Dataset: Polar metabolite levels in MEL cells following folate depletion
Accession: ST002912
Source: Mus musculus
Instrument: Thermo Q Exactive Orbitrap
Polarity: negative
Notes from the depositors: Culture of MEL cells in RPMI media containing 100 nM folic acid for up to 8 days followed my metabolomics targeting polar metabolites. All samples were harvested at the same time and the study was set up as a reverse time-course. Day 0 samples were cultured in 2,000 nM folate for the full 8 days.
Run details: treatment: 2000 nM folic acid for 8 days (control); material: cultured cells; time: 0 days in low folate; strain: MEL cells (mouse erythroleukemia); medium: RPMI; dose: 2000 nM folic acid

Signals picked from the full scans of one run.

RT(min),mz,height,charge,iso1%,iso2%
0.13,98.949,2.6e5,-,-,-
0.20,232.925,3.7e5,-,-,-
0.20,194.940,1.2e5,-,-,-
0.20,154.948,1.1e5,-,-,-
0.20,173.958,7.3e4,-,-,-
0.25,125.900,4.6e4,-,-,-
0.30,148.953,2.5e4,-,-,-
0.38,107.037,1.3e5,-,-,-
0.38,132.057,1.2e5,-,-,-
0.38,134.036,3.7e4,-,-,-
0.38,198.078,3.1e4,-,-,-
0.38,150.068,2.8e4,-,-,-
0.38,189.078,2.5e4,-,-,-
0.38,166.062,2.4e4,-,-,-
0.72,232.925,1.7e5,-,-,-
0.72,92.026,2.8e4,-,-,-
0.75,125.900,4.7e4,-,-,-
0.80,148.026,2.5e4,-,-,-
0.82,129.020,3.3e5,-,-,-
0.82,127.898,2.6e4,-,-,-
0.85,95.980,4.9e5,-,-,-
0.85,323.151,2.4e4,-,-,-
0.92,270.216,2.6e4,-,-,-
1.04,76.970,5.0e5,-,-,-
1.07,232.925,5.3e5,-,-,-
1.07,310.903,1.7e5,-,-,-
1.07,194.941,1.6e5,-,-,-
1.07,370.871,1.3e5,-,-,-
1.07,173.958,1.0e5,-,-,-
1.07,107.037,9.4e4,-,-,-
1.07,292.892,8.9e4,-,-,-
1.07,254.907,8.0e4,-,-,-
1.07,233.925,6.2e4,-,-,-
1.07,174.955,6.0e4,-,-,-
1.07,125.900,4.7e4,-,-,-
1.07,311.903,3.4e4,-,-,-
1.17,255.125,2.5e4,-,-,-
1.22,154.948,8.5e4,-,-,-
1.24,107.037,4.0e5,-,-,-
1.24,132.057,3.7e5,-,-,-
